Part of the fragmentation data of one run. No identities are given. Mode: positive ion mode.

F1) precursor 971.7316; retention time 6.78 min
<pre>
{283.9912, 4.57%}
{301.1464, 5.15%}
{321.9213, 5.30%}
{339.1440, 4.72%}
{345.7432, 4.21%}
{358.2062, 4.43%}
{457.3615, 4.06%}
{495.3054, 21.84%}
{496.3091, 4.93%}
{497.3582, 100.00%}
{498.2456, 5.95%}
{498.3618, 28.08%}
{499.3692, 4.57%}
{501.3083, 4.64%}
{513.3077, 5.22%}
{514.1007, 4.64%}
{516.3718, 5.73%}
{518.3277, 4.28%}
{518.4209, 4.43%}
{546.2835, 4.43%}
{570.5916, 5.44%}
{672.3726, 4.21%}
{672.4189, 4.93%}
</pre>

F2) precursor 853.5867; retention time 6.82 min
<pre>
{86.0945, 8.74%}
{102.0539, 8.29%}
{117.0935, 9.63%}
{178.0339, 7.85%}
{213.1582, 8.74%}
{219.1140, 9.63%}
{295.1162, 6.52%}
{299.2420, 6.52%}
{302.9362, 7.11%}
{313.1512, 7.70%}
{322.9317, 10.22%}
{328.1537, 9.63%}
{351.3213, 6.82%}
{354.1961, 7.85%}
{371.1712, 7.85%}
{372.1729, 10.82%}
{380.2939, 6.82%}
{393.6868, 9.04%}
{395.3174, 7.41%}
{433.2966, 8.59%}
{442.2762, 7.11%}
{487.6992, 6.67%}
{511.1757, 7.56%}
{518.3056, 13.78%}
{523.2733, 8.29%}
{531.2153, 7.85%}
{552.3593, 8.15%}
{554.8944, 7.85%}
{566.4183, 6.96%}
{570.2740, 7.26%}
{710.3895, 7.70%}
{772.4483, 10.08%}
{808.0225, 7.11%}
{846.5122, 7.26%}
{850.6447, 10.22%}
{853.5854, 100.00%}
</pre>

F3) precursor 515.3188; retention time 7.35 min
<pre>
{85.1049, 8.88%}
{107.0905, 8.22%}
{134.0139, 6.77%}
{147.0971, 6.88%}
{149.1171, 6.66%}
{154.1298, 5.33%}
{158.9597, 5.33%}
{161.0240, 5.55%}
{161.1274, 5.66%}
{175.1174, 7.10%}
{177.0112, 5.77%}
{180.1377, 5.55%}
{184.0702, 5.55%}
{195.0937, 8.99%}
{210.0810, 5.77%}
{225.1722, 5.11%}
{230.9841, 5.66%}
{237.1070, 7.77%}
{245.1432, 7.21%}
{281.1207, 5.66%}
{297.0961, 5.88%}
{313.2210, 5.66%}
{329.1513, 5.11%}
{331.2174, 6.22%}
{359.0830, 6.66%}
{375.2704, 5.88%}
{385.1581, 5.11%}
{388.0661, 6.99%}
{388.2658, 5.11%}
{397.2477, 6.88%}
{415.2849, 5.66%}
{455.3315, 6.66%}
{457.3328, 6.44%}
{479.3095, 5.99%}
{501.4463, 5.77%}
{515.3193, 100.00%}
</pre>

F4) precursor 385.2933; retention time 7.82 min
<pre>
{96.0892, 5.45%}
{107.0884, 7.12%}
{109.0581, 3.88%}
{111.0413, 3.05%}
{118.0981, 4.71%}
{121.1046, 3.70%}
{131.0895, 5.64%}
{133.1045, 4.34%}
{134.1017, 3.14%}
{136.1212, 6.29%}
{147.1192, 4.53%}
{150.9705, 6.74%}
{160.1151, 3.60%}
{163.0360, 5.64%}
{175.1415, 3.79%}
{175.9554, 5.64%}
{176.1506, 3.60%}
{177.1733, 5.73%}
{195.1137, 4.99%}
{203.1443, 3.51%}
{210.1190, 5.27%}
{229.1064, 3.42%}
{244.9541, 3.23%}
{255.2077, 5.73%}
{265.2668, 3.70%}
{267.1772, 3.79%}
{303.1855, 2.77%}
{324.3274, 25.42%}
{325.3297, 9.61%}
{327.0674, 4.44%}
{337.2729, 4.81%}
{361.1852, 3.14%}
{365.2692, 3.79%}
{372.2963, 3.05%}
{383.3278, 2.87%}
{385.2952, 100.00%}
</pre>

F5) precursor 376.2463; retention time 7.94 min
<pre>
{95.0882, 14.83%}
{109.0642, 12.13%}
{111.0390, 10.11%}
{122.0271, 11.69%}
{123.0503, 30.10%}
{127.0537, 9.89%}
{129.0669, 9.22%}
{137.0921, 17.53%}
{142.0779, 9.44%}
{143.0843, 12.36%}
{144.0847, 9.66%}
{149.0590, 12.36%}
{155.0964, 14.38%}
{157.1032, 9.44%}
{162.0904, 10.56%}
{175.1070, 11.01%}
{177.1674, 10.56%}
{182.1069, 14.38%}
{188.0889, 13.71%}
{189.0498, 14.38%}
{189.0908, 13.26%}
{189.1619, 12.81%}
{193.1165, 14.83%}
{201.0105, 11.69%}
{204.0965, 9.89%}
{237.1457, 12.13%}
{253.1442, 13.04%}
{255.2105, 11.01%}
{264.1202, 14.61%}
{269.2211, 8.99%}
{312.2967, 15.05%}
{316.2222, 28.76%}
{326.3408, 12.59%}
{360.1728, 11.69%}
{374.3395, 12.36%}
{376.2425, 100.00%}
</pre>

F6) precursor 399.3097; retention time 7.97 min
<pre>
{89.0653, 4.70%}
{95.0863, 6.41%}
{98.0692, 5.70%}
{100.9644, 8.97%}
{107.0866, 4.42%}
{136.0352, 11.96%}
{141.1270, 8.26%}
{143.0891, 7.55%}
{158.9925, 5.84%}
{163.0917, 5.41%}
{163.1501, 6.98%}
{171.1213, 8.83%}
{188.1054, 3.42%}
{191.1466, 6.27%}
{191.1796, 8.40%}
{209.1172, 7.55%}
{213.1668, 10.54%}
{224.0940, 7.26%}
{240.0751, 7.26%}
{252.0859, 6.56%}
{283.2616, 5.27%}
{287.1322, 5.84%}
{296.2920, 10.40%}
{310.3013, 4.13%}
{312.9331, 6.98%}
{321.2157, 6.98%}
{335.2895, 6.12%}
{339.2321, 7.12%}
{339.3090, 8.69%}
{356.7520, 7.98%}
{395.7957, 4.13%}
{399.3069, 100.00%}
</pre>

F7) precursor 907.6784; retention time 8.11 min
<pre>
{173.1322, 7.08%}
{175.1284, 8.09%}
{184.0734, 5.28%}
{216.9128, 6.29%}
{217.1969, 8.54%}
{233.1377, 6.74%}
{265.9634, 4.94%}
{271.0218, 4.72%}
{283.0184, 5.73%}
{339.2947, 6.29%}
{391.3061, 4.72%}
{398.8392, 4.83%}
{408.3234, 5.28%}
{432.2548, 5.06%}
{437.4072, 4.72%}
{445.3377, 5.62%}
{464.4063, 6.63%}
{465.3344, 100.00%}
{466.3382, 26.86%}
{466.3890, 11.57%}
{467.3396, 7.19%}
{470.3239, 4.94%}
{475.1602, 6.18%}
{483.3545, 7.31%}
{484.3446, 7.98%}
{519.2934, 5.28%}
{520.2224, 6.74%}
{531.1882, 5.28%}
{577.2549, 7.19%}
{619.2617, 7.87%}
{627.5334, 5.84%}
{658.3757, 6.52%}
{734.9762, 4.83%}
{743.3747, 5.39%}
{756.5922, 5.51%}
{757.5712, 6.63%}
</pre>

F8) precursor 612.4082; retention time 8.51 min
<pre>
{123.0438, 13.92%}
{128.0326, 15.31%}
{140.0712, 11.37%}
{165.0626, 13.68%}
{177.1068, 12.52%}
{186.1226, 14.61%}
{197.0454, 11.83%}
{204.0957, 14.84%}
{215.1567, 12.52%}
{242.2826, 11.60%}
{242.8398, 14.84%}
{274.0966, 11.60%}
{279.2015, 13.22%}
{282.3024, 11.60%}
{300.7295, 16.71%}
{304.2836, 14.61%}
{329.2372, 13.92%}
{331.2073, 17.87%}
{334.2407, 13.45%}
{366.1410, 13.68%}
{371.2657, 13.68%}
{378.2848, 12.52%}
{382.3514, 13.45%}
{389.2488, 25.98%}
{440.2636, 11.83%}
{458.1473, 12.76%}
{495.2851, 12.07%}
{523.3825, 12.52%}
{545.3646, 12.99%}
{547.0464, 13.45%}
{548.5544, 14.61%}
{592.4017, 11.60%}
{593.4860, 13.68%}
{607.0200, 12.07%}
{609.3444, 25.29%}
{612.4089, 100.00%}
</pre>

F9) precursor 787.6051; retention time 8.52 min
<pre>
{95.0883, 6.35%}
{103.0907, 5.36%}
{107.0825, 5.86%}
{109.1100, 6.26%}
{113.0042, 6.26%}
{124.9955, 5.16%}
{142.9371, 5.76%}
{146.9806, 9.53%}
{160.8528, 6.16%}
{176.0370, 5.96%}
{181.9301, 5.96%}
{183.8064, 5.26%}
{184.0734, 100.00%}
{208.0026, 7.65%}
{229.0340, 5.86%}
{265.2572, 5.36%}
{303.1992, 5.26%}
{357.2480, 5.26%}
{381.1551, 5.56%}
{421.2414, 5.86%}
{441.2944, 5.36%}
{454.2624, 5.46%}
{467.2549, 6.06%}
{493.2771, 5.26%}
{505.3499, 5.66%}
{565.2629, 5.36%}
{573.1783, 6.16%}
{603.5359, 24.13%}
{604.5461, 8.44%}
{605.5389, 5.26%}
{724.4880, 6.95%}
{733.3815, 5.36%}
{782.7087, 6.95%}
{783.7434, 5.76%}
{785.4658, 7.45%}
{787.6048, 10.72%}
</pre>

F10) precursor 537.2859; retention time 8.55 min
<pre>
{66.0346, 4.65%}
{85.1033, 4.47%}
{120.0895, 3.69%}
{155.1090, 3.75%}
{171.0590, 3.75%}
{205.1323, 3.75%}
{225.1041, 3.87%}
{252.1256, 5.68%}
{311.2828, 3.93%}
{332.3806, 4.05%}
{334.1987, 3.81%}
{345.6550, 4.53%}
{407.2291, 3.75%}
{421.3312, 3.87%}
{422.2480, 5.38%}
{434.2324, 4.41%}
{436.2555, 3.99%}
{437.2702, 11.61%}
{438.2789, 4.29%}
{439.4799, 4.17%}
{449.2416, 3.75%}
{455.0678, 3.75%}
{465.3165, 4.71%}
{478.2546, 3.87%}
{493.2231, 4.53%}
{495.2372, 3.93%}
{507.2394, 4.78%}
{509.2867, 40.75%}
{510.2935, 20.37%}
{511.3333, 3.87%}
{522.2646, 5.14%}
{523.2674, 7.86%}
{528.2599, 3.93%}
{534.8365, 3.75%}
{535.3167, 6.35%}
{537.2863, 100.00%}
</pre>

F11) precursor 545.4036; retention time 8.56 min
<pre>
{133.1160, 9.81%}
{155.0125, 10.75%}
{158.0691, 8.11%}
{161.1379, 7.55%}
{186.9296, 12.65%}
{191.1770, 7.73%}
{192.1539, 10.19%}
{209.0944, 7.36%}
{211.1056, 8.30%}
{219.1729, 11.89%}
{223.1727, 9.63%}
{231.0632, 10.00%}
{241.0928, 9.63%}
{242.2857, 7.73%}
{242.8461, 9.63%}
{244.1271, 11.70%}
{251.1654, 10.94%}
{265.1956, 8.11%}
{267.1176, 9.63%}
{269.1172, 11.32%}
{270.2761, 9.25%}
{273.1267, 8.49%}
{289.1469, 8.68%}
{291.1989, 9.81%}
{296.0972, 10.38%}
{298.1840, 9.44%}
{349.2120, 14.34%}
{362.3193, 7.55%}
{369.2232, 7.55%}
{371.1614, 10.19%}
{394.4052, 7.55%}
{461.2502, 11.89%}
{464.2177, 7.55%}
{510.3853, 9.44%}
{529.4760, 8.30%}
{545.4033, 100.00%}
</pre>

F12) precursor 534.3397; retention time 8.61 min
<pre>
{110.0275, 3.53%}
{140.0663, 3.40%}
{222.1102, 9.94%}
{227.1245, 3.79%}
{235.1084, 3.33%}
{238.1233, 4.57%}
{240.1675, 4.77%}
{246.1062, 3.59%}
{265.2406, 3.59%}
{279.1614, 3.53%}
{280.1653, 3.27%}
{301.2292, 3.79%}
{327.2144, 3.86%}
{355.2628, 3.92%}
{356.2152, 3.20%}
{361.1696, 3.27%}
{363.1808, 6.99%}
{381.2208, 3.40%}
{384.2229, 3.46%}
{411.7845, 3.33%}
{416.2458, 3.27%}
{422.2133, 25.95%}
{430.3428, 3.73%}
{437.2717, 9.15%}
{438.2759, 4.32%}
{447.1764, 3.66%}
{463.2463, 6.80%}
{478.2784, 6.54%}
{491.2215, 3.46%}
{509.2960, 17.32%}
{518.9077, 4.84%}
{522.2597, 5.75%}
{531.2607, 3.59%}
{531.3965, 3.27%}
{532.3839, 3.79%}
{534.3395, 100.00%}
</pre>

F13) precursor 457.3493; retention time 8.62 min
<pre>
{91.0554, 3.63%}
{93.0753, 5.21%}
{111.0453, 4.04%}
{113.0886, 3.70%}
{118.0785, 3.98%}
{119.0482, 4.04%}
{121.1022, 3.36%}
{135.0817, 3.56%}
{139.0777, 3.43%}
{147.0515, 3.63%}
{147.1166, 5.21%}
{149.0979, 3.36%}
{149.1294, 3.29%}
{151.0924, 4.32%}
{162.0221, 3.91%}
{163.0256, 4.93%}
{165.0896, 10.83%}
{175.0177, 3.98%}
{177.0924, 3.36%}
{177.1585, 3.49%}
{189.0499, 3.63%}
{194.0957, 5.00%}
{201.1233, 3.98%}
{204.1113, 3.91%}
{204.1595, 4.25%}
{205.1549, 4.39%}
{208.1410, 3.49%}
{259.1379, 5.48%}
{270.2333, 3.63%}
{289.8839, 4.32%}
{332.2026, 3.70%}
{333.2796, 3.70%}
{375.2594, 4.04%}
{419.0326, 3.49%}
{447.0797, 4.66%}
{457.3500, 100.00%}
</pre>

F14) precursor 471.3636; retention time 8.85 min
<pre>
{121.0650, 12.05%}
{131.0892, 8.84%}
{142.0613, 7.63%}
{146.0583, 19.89%}
{147.0610, 10.44%}
{159.0877, 14.45%}
{174.0643, 11.85%}
{175.1544, 10.24%}
{176.0605, 10.85%}
{188.0666, 11.44%}
{189.0744, 9.64%}
{196.1309, 10.64%}
{199.1406, 8.44%}
{201.1711, 11.65%}
{203.1722, 12.05%}
{205.0936, 10.64%}
{215.1739, 7.83%}
{219.2167, 8.84%}
{223.1486, 8.84%}
{225.2112, 10.85%}
{265.8818, 11.24%}
{275.2097, 8.84%}
{282.2853, 17.07%}
{283.2714, 10.24%}
{307.1140, 14.45%}
{313.1263, 9.84%}
{322.1888, 9.44%}
{330.8199, 12.05%}
{368.3027, 8.84%}
{391.9489, 12.85%}
{406.2405, 8.23%}
{431.1925, 7.83%}
{457.3343, 8.84%}
{468.4237, 8.44%}
{469.2863, 13.05%}
{471.3623, 100.00%}
</pre>

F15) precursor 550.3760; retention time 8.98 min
<pre>
{87.0420, 22.33%}
{127.0986, 15.11%}
{151.1488, 12.79%}
{177.1125, 13.72%}
{195.1331, 14.65%}
{207.1358, 13.72%}
{223.0592, 12.79%}
{235.1741, 14.65%}
{245.1148, 13.95%}
{258.1471, 20.70%}
{265.1405, 19.53%}
{276.1563, 39.53%}
{277.1641, 13.95%}
{295.1573, 16.05%}
{327.1968, 13.02%}
{335.1936, 15.34%}
{336.1789, 31.15%}
{339.2910, 13.02%}
{355.0686, 21.40%}
{371.1073, 17.21%}
{378.2247, 34.42%}
{379.2319, 13.26%}
{392.2395, 15.58%}
{421.2333, 22.79%}
{433.2899, 15.34%}
{434.2807, 13.49%}
{438.2681, 16.52%}
{456.3239, 13.49%}
{489.3206, 14.18%}
{528.4885, 17.91%}
{534.6435, 13.02%}
{547.3824, 15.81%}
{547.5070, 14.65%}
{548.3328, 15.11%}
{548.3960, 17.21%}
{550.3707, 100.00%}
</pre>

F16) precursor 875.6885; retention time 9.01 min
<pre>
{88.0384, 6.82%}
{264.2781, 5.04%}
{289.9081, 7.12%}
{358.0414, 5.94%}
{361.2760, 5.64%}
{362.3233, 6.03%}
{367.2437, 6.23%}
{376.0537, 6.43%}
{388.2318, 5.74%}
{404.6603, 5.44%}
{425.2412, 5.14%}
{433.8351, 4.95%}
{449.2519, 5.04%}
{449.2856, 12.66%}
{449.3384, 95.26%}
{449.4384, 5.34%}
{450.3387, 24.93%}
{450.4172, 5.94%}
{451.3456, 8.91%}
{452.3709, 5.24%}
{453.2592, 6.13%}
{454.2627, 5.04%}
{457.0675, 5.54%}
{457.4884, 5.14%}
{467.3511, 100.00%}
{468.3527, 73.78%}
{478.3813, 5.44%}
{486.3573, 5.24%}
{490.3672, 6.03%}
{491.3700, 5.64%}
{546.3610, 6.23%}
{553.3337, 5.74%}
{589.2181, 5.54%}
{632.3950, 5.04%}
{659.3759, 6.03%}
{871.5298, 5.74%}
</pre>

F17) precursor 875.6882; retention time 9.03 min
<pre>
{376.1804, 4.57%}
{449.3391, 100.00%}
{450.3414, 36.47%}
{451.3452, 5.33%}
{467.3490, 91.85%}
{468.3528, 25.24%}
{468.4248, 4.21%}
{875.6870, 6.73%}
</pre>

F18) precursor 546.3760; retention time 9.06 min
<pre>
{87.0432, 19.09%}
{125.1096, 18.82%}
{133.0837, 14.51%}
{145.1006, 14.25%}
{173.0849, 13.98%}
{184.8858, 13.71%}
{187.1142, 16.66%}
{232.9947, 14.78%}
{238.0987, 15.05%}
{240.0627, 12.90%}
{242.1864, 14.25%}
{250.1768, 16.93%}
{258.1420, 14.25%}
{276.1537, 15.05%}
{291.1883, 13.71%}
{298.2729, 15.59%}
{317.1917, 17.20%}
{321.1122, 17.20%}
{322.0533, 16.66%}
{322.1284, 15.32%}
{325.0568, 13.98%}
{325.0854, 15.05%}
{349.3118, 14.51%}
{362.0502, 14.78%}
{371.2116, 13.98%}
{378.2343, 17.74%}
{434.2502, 13.44%}
{436.2653, 17.74%}
{437.2196, 28.49%}
{482.3883, 13.44%}
{497.3112, 16.13%}
{526.2874, 13.44%}
{543.2864, 27.69%}
{544.2979, 20.70%}
{544.3844, 17.47%}
{546.3749, 100.00%}
</pre>

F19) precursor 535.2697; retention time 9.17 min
<pre>
{138.0271, 5.78%}
{161.1302, 5.78%}
{185.0022, 5.34%}
{190.0927, 4.73%}
{202.1282, 6.04%}
{218.1410, 4.90%}
{221.8382, 5.43%}
{222.1077, 6.13%}
{223.1726, 4.64%}
{251.1243, 5.26%}
{268.1429, 4.99%}
{282.2777, 8.58%}
{299.2798, 5.87%}
{357.1990, 4.82%}
{389.3876, 5.95%}
{397.7875, 4.82%}
{423.1118, 4.90%}
{434.2369, 4.99%}
{435.2567, 10.42%}
{436.2541, 7.62%}
{447.2209, 7.09%}
{448.2323, 4.99%}
{450.2280, 6.74%}
{462.2355, 4.73%}
{463.2838, 4.90%}
{465.3158, 4.82%}
{466.3098, 7.18%}
{473.2274, 5.69%}
{478.2717, 5.69%}
{495.3497, 5.52%}
{506.2274, 8.23%}
{507.2799, 19.09%}
{509.2790, 8.67%}
{522.2889, 6.04%}
{533.3386, 5.43%}
{535.2714, 100.00%}
</pre>

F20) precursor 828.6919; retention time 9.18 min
<pre>
{109.0996, 13.45%}
{118.0937, 15.16%}
{184.0700, 32.28%}
{186.0744, 14.18%}
{188.0782, 13.70%}
{264.2653, 100.00%}
{265.2740, 21.03%}
{293.9971, 14.43%}
{305.1545, 13.21%}
{306.1310, 17.11%}
{329.1014, 13.21%}
{377.2662, 15.16%}
{384.4297, 13.45%}
{387.9963, 12.72%}
{399.2417, 15.41%}
{421.1922, 15.16%}
{424.7244, 13.94%}
{468.1403, 12.96%}
{475.2031, 12.72%}
{501.2853, 14.67%}
{510.2008, 12.72%}
{548.1905, 14.18%}
{586.8987, 12.72%}
{617.6397, 12.72%}
{618.6120, 33.74%}
{630.6163, 72.85%}
{631.6188, 64.06%}
{631.6964, 12.96%}
{648.6307, 37.40%}
{649.6324, 33.01%}
{650.6358, 40.82%}
{709.2719, 16.87%}
{744.2360, 16.14%}
{810.6896, 28.37%}
{811.6840, 15.89%}
{826.5032, 33.25%}
</pre>

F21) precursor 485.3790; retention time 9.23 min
<pre>
{101.0562, 9.52%}
{125.0940, 15.99%}
{127.0470, 12.15%}
{140.9972, 11.94%}
{149.1076, 9.31%}
{173.9700, 12.95%}
{177.0598, 15.38%}
{188.8313, 10.93%}
{201.1685, 9.72%}
{203.0562, 8.91%}
{203.1752, 9.72%}
{223.1309, 8.50%}
{227.1964, 13.35%}
{234.1097, 8.30%}
{237.1611, 13.96%}
{251.1210, 8.30%}
{251.2124, 14.17%}
{303.1332, 13.77%}
{308.2038, 8.91%}
{313.2531, 10.73%}
{319.7921, 11.13%}
{321.2762, 11.33%}
{350.1595, 11.74%}
{359.1513, 8.91%}
{369.9107, 9.72%}
{381.2984, 10.32%}
{391.2489, 8.70%}
{393.4837, 12.35%}
{402.0407, 9.11%}
{415.3217, 9.31%}
{439.1336, 9.52%}
{441.3316, 9.31%}
{444.3099, 11.33%}
{482.0785, 12.55%}
{483.3800, 15.38%}
{485.3808, 100.00%}
</pre>

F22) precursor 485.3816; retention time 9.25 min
<pre>
{144.0825, 8.59%}
{155.0743, 8.05%}
{159.0803, 7.51%}
{171.1084, 5.01%}
{177.0486, 10.02%}
{177.0830, 8.23%}
{187.1171, 8.94%}
{192.1098, 11.63%}
{201.0755, 5.90%}
{227.1277, 8.59%}
{235.1116, 6.44%}
{237.9394, 8.41%}
{279.1616, 10.74%}
{284.1088, 9.84%}
{291.1581, 7.69%}
{293.9529, 5.90%}
{324.3622, 10.55%}
{336.2695, 9.12%}
{341.1938, 7.69%}
{351.1164, 6.26%}
{351.2318, 12.70%}
{356.1741, 8.23%}
{383.0941, 10.38%}
{387.2528, 11.09%}
{395.1633, 8.23%}
{401.1965, 7.87%}
{407.7288, 13.23%}
{415.2373, 8.76%}
{422.4457, 7.69%}
{441.2734, 11.45%}
{482.3320, 6.80%}
{482.8604, 9.12%}
{483.1837, 10.38%}
{483.2361, 8.76%}
{483.4415, 6.44%}
{485.3783, 100.00%}
</pre>

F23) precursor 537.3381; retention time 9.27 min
<pre>
{95.0881, 12.85%}
{123.0745, 12.85%}
{133.1020, 10.39%}
{142.0255, 10.96%}
{155.0766, 11.34%}
{165.0530, 15.31%}
{181.1210, 12.85%}
{192.1756, 10.96%}
{210.0754, 10.77%}
{211.0648, 13.99%}
{211.1370, 10.39%}
{213.0762, 44.04%}
{221.1161, 11.72%}
{236.1266, 15.31%}
{237.1100, 10.58%}
{239.0889, 10.77%}
{242.2915, 11.91%}
{243.2888, 10.21%}
{254.1389, 10.96%}
{268.1490, 10.96%}
{271.1488, 10.77%}
{272.1678, 11.34%}
{282.2792, 18.15%}
{282.3120, 11.15%}
{348.2574, 11.34%}
{351.1383, 12.48%}
{371.1637, 13.23%}
{414.7140, 12.67%}
{425.2183, 16.82%}
{426.2082, 18.15%}
{453.2370, 11.91%}
{478.3842, 11.15%}
{526.2689, 11.53%}
{535.2714, 37.62%}
{535.3231, 24.57%}
{537.3403, 100.00%}
</pre>

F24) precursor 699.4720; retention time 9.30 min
<pre>
{81.0824, 13.98%}
{99.0795, 13.75%}
{115.0757, 14.93%}
{117.0964, 31.98%}
{122.1148, 13.04%}
{155.1408, 13.75%}
{176.1342, 18.25%}
{215.1416, 13.51%}
{226.8636, 13.75%}
{233.1727, 20.14%}
{244.1637, 15.41%}
{245.1680, 15.16%}
{253.0711, 17.77%}
{279.2723, 18.01%}
{295.1530, 13.75%}
{295.8672, 13.27%}
{308.3010, 15.64%}
{311.2514, 15.64%}
{313.2738, 38.16%}
{313.3132, 13.51%}
{319.2123, 13.04%}
{335.2185, 13.27%}
{339.2887, 100.00%}
{339.3412, 30.57%}
{340.2916, 22.28%}
{342.1226, 14.70%}
{382.3037, 16.82%}
{390.2731, 14.22%}
{392.2830, 13.98%}
{420.1435, 15.16%}
{436.2881, 13.51%}
{503.3115, 15.41%}
{548.3568, 13.51%}
{561.5217, 26.07%}
{679.4569, 18.01%}
{699.4655, 25.37%}
</pre>

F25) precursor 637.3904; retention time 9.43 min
<pre>
{164.1211, 10.46%}
{191.1792, 13.39%}
{205.0813, 10.64%}
{207.0952, 9.54%}
{211.0961, 100.00%}
{212.0978, 19.81%}
{215.0979, 10.09%}
{229.1117, 10.64%}
{230.1358, 10.83%}
{246.1838, 9.72%}
{247.0641, 11.56%}
{253.1091, 9.72%}
{269.1001, 10.83%}
{271.1148, 15.05%}
{272.1195, 10.27%}
{283.2644, 11.93%}
{293.2029, 9.54%}
{295.1838, 9.72%}
{301.2115, 10.27%}
{309.3280, 10.27%}
{311.3240, 10.64%}
{325.1674, 16.33%}
{348.7766, 9.36%}
{381.2163, 9.91%}
{391.2129, 9.36%}
{405.7554, 11.74%}
{433.3039, 11.01%}
{465.2364, 13.02%}
{466.2402, 9.54%}
{467.1248, 9.72%}
{577.3559, 20.00%}
{588.3721, 11.19%}
{634.1388, 11.01%}
{634.4319, 15.42%}
{635.3796, 18.16%}
{637.3878, 73.05%}
</pre>

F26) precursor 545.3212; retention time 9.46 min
<pre>
{109.1035, 14.43%}
{113.0990, 11.30%}
{131.0845, 11.30%}
{151.0751, 15.87%}
{163.1396, 12.74%}
{185.0795, 100.00%}
{186.0806, 26.44%}
{188.2169, 13.94%}
{190.1061, 12.74%}
{209.0709, 10.34%}
{212.1258, 13.22%}
{227.0972, 12.26%}
{232.1396, 11.06%}
{233.1917, 13.70%}
{245.0467, 13.70%}
{245.0965, 12.98%}
{246.0996, 11.30%}
{251.1994, 10.10%}
{259.2016, 15.38%}
{264.1664, 9.86%}
{277.9567, 14.66%}
{280.1949, 10.34%}
{284.1384, 16.35%}
{306.2417, 10.10%}
{320.1970, 12.02%}
{336.1448, 14.66%}
{350.3376, 13.22%}
{365.1922, 11.06%}
{367.1816, 9.61%}
{375.1934, 11.78%}
{432.2618, 10.10%}
{437.2147, 13.70%}
{464.0838, 10.34%}
{530.3276, 12.26%}
{543.4246, 44.95%}
{545.3184, 31.98%}
</pre>

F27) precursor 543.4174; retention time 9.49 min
<pre>
{91.0516, 10.28%}
{128.0661, 13.29%}
{156.0632, 21.46%}
{157.0782, 10.11%}
{165.0929, 9.05%}
{174.0773, 13.29%}
{178.0920, 12.23%}
{179.0669, 11.35%}
{183.0634, 9.05%}
{184.8884, 9.05%}
{203.1353, 9.93%}
{208.0663, 8.33%}
{209.0365, 9.22%}
{209.1026, 10.99%}
{212.1223, 10.28%}
{226.0770, 10.28%}
{227.0928, 10.28%}
{240.1409, 11.17%}
{241.9172, 9.75%}
{242.0470, 8.33%}
{256.2597, 9.75%}
{258.1339, 9.58%}
{264.1311, 9.93%}
{268.1327, 8.15%}
{293.2031, 9.75%}
{314.1878, 9.05%}
{324.1075, 10.99%}
{329.2922, 8.33%}
{370.2559, 28.74%}
{370.3234, 9.75%}
{375.1320, 9.58%}
{432.2483, 8.51%}
{494.8492, 9.40%}
{500.3744, 9.22%}
{501.4287, 13.29%}
{543.4207, 100.00%}
</pre>

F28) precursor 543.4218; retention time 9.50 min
<pre>
{95.0834, 10.03%}
{128.0720, 9.55%}
{139.0706, 11.16%}
{157.0509, 8.42%}
{165.0540, 18.60%}
{165.9806, 9.39%}
{167.1119, 8.90%}
{168.1723, 8.42%}
{179.0006, 10.36%}
{181.1024, 10.03%}
{183.0627, 17.96%}
{194.1221, 9.22%}
{198.0719, 9.39%}
{213.1262, 9.22%}
{220.1007, 8.74%}
{221.1222, 8.90%}
{225.0741, 11.49%}
{226.0802, 8.74%}
{227.1096, 8.42%}
{241.1242, 8.90%}
{247.1395, 9.22%}
{252.1490, 9.87%}
{258.1349, 16.35%}
{259.1486, 8.42%}
{287.2198, 8.74%}
{324.1902, 9.06%}
{337.1009, 11.16%}
{358.1763, 8.58%}
{370.2646, 16.83%}
{483.3985, 10.03%}
{488.2829, 12.13%}
{488.3840, 10.84%}
{540.5516, 9.22%}
{540.5886, 10.19%}
{541.5401, 8.90%}
{543.4211, 100.00%}
</pre>

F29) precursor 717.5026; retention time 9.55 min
<pre>
{117.0907, 28.17%}
{118.0935, 30.05%}
{137.1037, 38.04%}
{175.1343, 59.62%}
{177.1172, 38.96%}
{186.1233, 100.00%}
{191.1272, 37.08%}
{215.1453, 53.03%}
{229.1375, 31.45%}
{234.1723, 39.43%}
{244.1650, 38.04%}
{264.1828, 30.98%}
{273.1854, 28.64%}
{291.7143, 56.79%}
{297.1362, 33.81%}
{339.2879, 30.52%}
{339.3042, 29.57%}
{370.1841, 35.21%}
{414.9853, 29.10%}
{440.2768, 36.16%}
{446.3442, 30.05%}
{453.0635, 30.05%}
{479.3369, 29.57%}
{482.3160, 48.36%}
{502.1948, 28.17%}
{542.3160, 34.74%}
{546.3687, 33.81%}
{575.5433, 30.98%}
{577.5161, 55.86%}
{619.4139, 29.57%}
{621.4191, 38.04%}
{622.4155, 37.55%}
{654.4616, 30.52%}
{679.4485, 28.64%}
{714.4788, 37.08%}
{714.5203, 74.17%}
</pre>

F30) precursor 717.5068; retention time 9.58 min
<pre>
{103.0725, 44.31%}
{117.0905, 61.67%}
{175.1326, 97.02%}
{175.1545, 48.51%}
{184.0757, 63.48%}
{186.1204, 72.46%}
{187.1283, 47.90%}
{200.1828, 44.92%}
{203.8955, 34.13%}
{204.1525, 35.33%}
{206.1355, 50.29%}
{215.1479, 43.70%}
{233.1802, 100.00%}
{233.2073, 33.54%}
{240.2384, 37.72%}
{244.1634, 51.51%}
{273.1856, 35.33%}
{273.7017, 39.53%}
{295.1502, 33.54%}
{302.2020, 40.72%}
{331.2208, 70.65%}
{339.2922, 68.85%}
{353.3112, 54.49%}
{354.1884, 47.31%}
{375.1941, 35.33%}
{375.9607, 33.54%}
{378.3062, 34.74%}
{389.2506, 49.10%}
{398.2633, 35.33%}
{405.2878, 38.33%}
{407.2912, 37.72%}
{577.5194, 66.46%}
{578.5215, 57.47%}
{579.5295, 46.70%}
{592.3694, 37.13%}
{713.4843, 70.07%}
</pre>

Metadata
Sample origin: Mus musculus
MS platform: maXis
Study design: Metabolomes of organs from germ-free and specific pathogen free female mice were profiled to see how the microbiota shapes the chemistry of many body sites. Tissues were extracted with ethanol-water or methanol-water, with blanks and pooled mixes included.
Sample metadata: health: healthy; genotype: specific pathogen free; sex: female; extract: ethanol-water (9:1); method: extraction ethanol-water (9:1); C18 positive ESI
Title: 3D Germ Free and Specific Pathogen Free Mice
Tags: mouse
Accession: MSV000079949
